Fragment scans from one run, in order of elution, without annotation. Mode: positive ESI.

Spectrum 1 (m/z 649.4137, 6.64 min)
<pre>
646.047(3)
646.387(3)
646.723(2)
646.974(2)
647.381(2)
647.852(2)
649.412(100)
</pre>

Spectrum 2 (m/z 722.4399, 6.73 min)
<pre>
87.044(1)
89.061(1)
133.088(2)
144.077(1)
158.964(1)
177.116(1)
262.917(1)
307.262(9)
308.264(2)
656.401(5)
656.904(4)
657.412(1)
665.894(1)
722.440(100)
</pre>

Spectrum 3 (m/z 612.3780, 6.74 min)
<pre>
89.058(1)
95.085(1)
133.087(1)
307.264(6)
308.267(2)
546.338(1)
555.319(1)
609.372(1)
612.377(100)
</pre>

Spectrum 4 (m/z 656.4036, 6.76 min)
<pre>
89.058(1)
102.068(1)
133.086(2)
177.113(1)
227.200(1)
307.261(10)
308.266(2)
343.223(1)
590.367(6)
590.861(4)
591.354(1)
653.396(1)
653.892(1)
656.401(100)
</pre>

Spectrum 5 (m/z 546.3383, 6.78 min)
<pre>
81.069(1)
87.044(1)
89.060(2)
95.087(1)
133.086(1)
177.109(1)
307.262(8)
308.267(1)
371.153(1)
529.336(1)
544.331(2)
546.336(100)
</pre>

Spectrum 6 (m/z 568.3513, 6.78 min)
<pre>
89.060(2)
95.086(1)
109.099(1)
133.086(2)
158.964(1)
175.147(1)
245.223(1)
307.262(9)
308.266(2)
309.282(1)
371.163(1)
502.314(1)
565.348(1)
568.351(100)
</pre>

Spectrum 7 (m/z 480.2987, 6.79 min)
<pre>
81.071(16)
109.101(11)
307.269(27)
308.269(9)
477.291(12)
478.290(8)
480.301(100)
</pre>

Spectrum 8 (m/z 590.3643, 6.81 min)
<pre>
81.069(1)
89.059(1)
133.084(1)
177.113(1)
307.263(5)
308.264(2)
328.225(1)
524.327(1)
586.398(1)
587.403(22)
587.845(1)
588.348(1)
588.409(3)
590.364(100)
</pre>

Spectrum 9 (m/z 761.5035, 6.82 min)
<pre>
128.955(1)
200.950(1)
216.918(1)
226.952(1)
647.400(1)
656.402(1)
758.475(1)
759.487(2)
761.502(100)
</pre>

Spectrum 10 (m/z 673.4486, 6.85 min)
<pre>
128.952(1)
200.950(1)
227.202(5)
228.201(1)
307.263(1)
673.448(100)
</pre>

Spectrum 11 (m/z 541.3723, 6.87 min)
<pre>
64.978(1)
133.084(2)
200.951(1)
227.201(17)
228.201(3)
541.370(100)
</pre>

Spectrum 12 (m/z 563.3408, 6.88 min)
<pre>
133.085(1)
227.201(14)
228.204(2)
307.261(1)
561.339(1)
563.340(100)
</pre>

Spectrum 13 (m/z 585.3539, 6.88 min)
<pre>
227.201(11)
228.204(1)
519.311(3)
519.814(2)
582.343(1)
583.339(1)
585.353(100)
</pre>

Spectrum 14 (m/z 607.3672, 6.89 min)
<pre>
133.087(1)
158.961(1)
200.951(1)
227.199(13)
228.201(2)
307.263(1)
497.299(3)
519.320(2)
519.812(2)
541.326(16)
541.831(10)
542.331(3)
549.309(1)
607.367(100)
</pre>

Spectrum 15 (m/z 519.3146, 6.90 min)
<pre>
89.060(1)
133.084(1)
227.200(15)
228.203(2)
516.305(1)
519.313(100)
</pre>

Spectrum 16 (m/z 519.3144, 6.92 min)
<pre>
71.085(1)
89.062(1)
133.086(1)
227.200(16)
228.204(4)
233.068(1)
251.080(1)
365.143(1)
453.272(5)
453.773(2)
516.305(1)
516.805(1)
517.364(1)
519.314(100)
</pre>

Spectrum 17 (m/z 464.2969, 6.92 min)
<pre>
89.059(3)
133.085(3)
227.200(100)
228.203(17)
333.186(4)
377.215(3)
431.262(3)
</pre>

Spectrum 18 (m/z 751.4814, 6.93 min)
<pre>
751.482(100)
751.849(1)
751.944(1)
</pre>

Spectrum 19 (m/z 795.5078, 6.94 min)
<pre>
795.508(100)
795.885(1)
</pre>

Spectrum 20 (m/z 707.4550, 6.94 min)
<pre>
707.456(100)
707.811(1)
707.904(1)
</pre>

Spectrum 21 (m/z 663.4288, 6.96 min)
<pre>
463.252(1)
663.430(100)
</pre>

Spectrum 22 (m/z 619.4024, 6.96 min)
<pre>
419.226(1)
619.404(100)
</pre>

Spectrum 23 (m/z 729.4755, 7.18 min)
<pre>
89.060(4)
158.962(4)
200.954(7)
218.919(4)
727.467(5)
727.944(11)
729.478(100)
</pre>

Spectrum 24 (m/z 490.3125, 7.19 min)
<pre>
90.976(9)
265.080(6)
487.326(14)
488.331(7)
490.309(100)
</pre>

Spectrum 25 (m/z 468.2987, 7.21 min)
<pre>
128.952(8)
140.069(7)
161.130(6)
468.298(100)
</pre>

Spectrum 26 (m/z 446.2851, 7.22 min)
<pre>
89.062(12)
443.328(12)
444.343(10)
446.284(100)
</pre>

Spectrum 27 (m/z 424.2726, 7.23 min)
<pre>
90.979(19)
324.324(40)
424.274(100)
</pre>

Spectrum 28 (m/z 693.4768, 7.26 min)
<pre>
226.951(1)
437.196(2)
656.404(1)
690.904(1)
693.476(100)
</pre>

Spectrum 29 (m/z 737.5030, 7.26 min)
<pre>
90.975(2)
200.952(2)
216.922(2)
226.950(2)
303.229(2)
307.262(2)
463.243(2)
694.074(3)
694.415(2)
700.927(2)
734.428(2)
735.438(2)
737.502(100)
</pre>

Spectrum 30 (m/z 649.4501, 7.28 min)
<pre>
128.950(1)
307.262(1)
612.388(1)
647.892(1)
649.450(100)
</pre>

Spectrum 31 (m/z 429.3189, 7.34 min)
<pre>
90.977(2)
158.964(3)
226.952(1)
311.296(16)
312.297(2)
429.319(100)
</pre>

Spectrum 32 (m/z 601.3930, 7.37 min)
<pre>
200.952(4)
319.175(4)
599.376(3)
601.390(100)
</pre>

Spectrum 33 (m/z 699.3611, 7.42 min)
<pre>
133.088(4)
158.966(3)
226.951(3)
227.201(3)
307.263(3)
362.923(3)
654.717(3)
655.060(3)
697.427(4)
699.360(100)
</pre>

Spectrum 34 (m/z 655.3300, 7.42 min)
<pre>
133.088(2)
216.917(2)
307.260(1)
611.036(3)
611.382(1)
653.432(1)
655.334(100)
</pre>

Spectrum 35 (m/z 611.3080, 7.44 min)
<pre>
90.976(1)
133.089(1)
200.951(3)
216.926(1)
226.952(1)
227.201(3)
307.267(1)
567.005(1)
608.400(1)
611.308(100)
</pre>

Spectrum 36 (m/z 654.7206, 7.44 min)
<pre>
107.086(3)
128.951(3)
133.101(4)
226.954(4)
307.262(5)
610.694(5)
611.024(5)
624.377(3)
626.342(4)
652.379(4)
654.721(100)
</pre>

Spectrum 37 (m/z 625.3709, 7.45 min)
<pre>
393.973(3)
413.977(2)
415.974(2)
455.987(2)
475.995(3)
477.989(5)
540.007(12)
541.007(3)
558.018(3)
622.029(100)
623.031(26)
625.371(6)
</pre>

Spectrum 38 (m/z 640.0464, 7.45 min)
<pre>
226.950(3)
227.201(3)
307.262(5)
308.268(4)
596.021(10)
596.345(6)
596.686(4)
597.016(3)
640.045(100)
</pre>

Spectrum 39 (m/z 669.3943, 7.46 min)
<pre>
128.954(7)
133.081(6)
200.953(8)
218.919(5)
262.922(6)
307.261(12)
602.370(5)
622.025(8)
625.365(36)
625.707(21)
626.038(15)
626.373(11)
654.731(6)
669.395(100)
</pre>

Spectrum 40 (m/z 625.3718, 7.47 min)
<pre>
393.971(2)
413.977(2)
415.973(2)
455.987(3)
475.994(3)
477.989(5)
540.005(12)
541.008(2)
558.016(4)
622.028(100)
623.031(25)
625.369(9)
</pre>

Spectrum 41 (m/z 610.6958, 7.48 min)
<pre>
89.059(2)
133.083(2)
200.952(6)
216.923(2)
307.262(4)
481.254(2)
525.289(2)
566.664(2)
567.005(2)
580.353(5)
607.888(2)
610.694(100)
</pre>

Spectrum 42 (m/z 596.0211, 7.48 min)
<pre>
133.085(3)
177.111(2)
198.862(2)
200.955(5)
227.202(3)
307.262(7)
319.228(3)
525.285(2)
551.989(4)
552.324(3)
569.316(2)
592.849(2)
593.351(3)
596.018(100)
</pre>

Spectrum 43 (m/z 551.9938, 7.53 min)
<pre>
133.094(4)
158.964(5)
227.200(3)
307.260(4)
519.331(11)
519.830(5)
548.827(4)
551.993(100)
</pre>

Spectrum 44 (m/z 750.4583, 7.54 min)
<pre>
81.069(1)
133.085(2)
177.109(1)
216.923(1)
307.264(6)
308.265(1)
481.259(1)
684.422(1)
684.922(1)
724.431(1)
748.474(1)
750.455(100)
</pre>

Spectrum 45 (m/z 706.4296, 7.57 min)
<pre>
89.060(1)
133.087(2)
158.965(1)
177.110(1)
226.949(1)
307.262(5)
308.273(1)
507.278(1)
508.277(1)
640.888(2)
644.012(1)
670.391(1)
703.924(1)
706.428(100)
</pre>

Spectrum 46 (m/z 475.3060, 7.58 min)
<pre>
64.978(3)
200.951(4)
475.307(100)
</pre>

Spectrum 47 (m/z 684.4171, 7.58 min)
<pre>
89.058(1)
121.102(1)
128.956(1)
133.084(2)
158.964(1)
177.110(2)
200.950(1)
226.952(1)
245.226(1)
255.232(4)
307.263(5)
507.266(2)
681.408(1)
684.415(100)
</pre>

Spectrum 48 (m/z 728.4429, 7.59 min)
<pre>
90.976(2)
123.118(2)
133.089(2)
177.114(3)
226.953(2)
255.231(26)
256.232(2)
307.265(5)
662.405(11)
662.912(5)
663.409(3)
710.770(3)
728.443(100)
</pre>

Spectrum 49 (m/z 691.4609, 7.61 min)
<pre>
226.952(1)
662.402(1)
662.902(1)
689.417(1)
689.926(1)
691.460(100)
</pre>

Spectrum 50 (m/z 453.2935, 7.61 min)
<pre>
453.293(100)
</pre>

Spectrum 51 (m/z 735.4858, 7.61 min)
<pre>
200.953(10)
226.950(4)
305.247(8)
306.250(4)
706.424(7)
706.928(4)
733.442(4)
733.956(5)
735.486(100)
</pre>

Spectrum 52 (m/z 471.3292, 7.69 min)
<pre>
200.952(2)
468.333(2)
471.330(100)
</pre>

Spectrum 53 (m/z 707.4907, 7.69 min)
<pre>
706.428(1)
706.927(1)
707.491(100)
</pre>

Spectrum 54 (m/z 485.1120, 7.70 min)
<pre>
485.113(100)
</pre>

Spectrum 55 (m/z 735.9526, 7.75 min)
<pre>
90.977(4)
128.953(4)
200.955(10)
216.920(6)
283.261(8)
305.247(4)
307.261(3)
437.235(3)
734.441(5)
735.953(100)
</pre>

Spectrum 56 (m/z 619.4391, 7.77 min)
<pre>
269.937(1)
289.943(1)
331.954(1)
351.963(1)
393.971(3)
413.978(2)
415.973(2)
455.990(3)
475.996(3)
477.990(5)
540.005(13)
541.006(1)
558.017(4)
619.439(100)
</pre>

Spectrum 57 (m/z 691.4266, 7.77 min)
<pre>
90.974(1)
177.111(1)
216.922(1)
226.950(3)
283.271(1)
305.247(1)
307.263(3)
352.897(1)
549.297(1)
549.804(1)
620.441(1)
626.046(1)
689.405(1)
691.423(100)
</pre>

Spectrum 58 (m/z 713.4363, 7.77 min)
<pre>
158.964(5)
283.260(5)
378.915(3)
647.397(5)
647.897(10)
711.465(6)
711.516(3)
711.746(3)
713.438(100)
</pre>

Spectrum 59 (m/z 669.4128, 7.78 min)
<pre>
133.085(1)
200.950(1)
226.952(1)
264.933(1)
283.261(1)
307.264(2)
308.263(1)
527.796(1)
626.036(1)
626.375(1)
667.426(1)
669.411(100)
</pre>

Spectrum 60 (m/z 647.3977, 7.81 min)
<pre>
95.086(1)
307.266(4)
505.284(1)
505.780(1)
647.399(100)
</pre>

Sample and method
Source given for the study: Marine Sediment
Mass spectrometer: impact
Method: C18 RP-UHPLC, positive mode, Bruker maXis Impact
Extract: 50% methanol
Material: marine reef sediment
Study: SEED Sediment Samples Dec 2018
Repository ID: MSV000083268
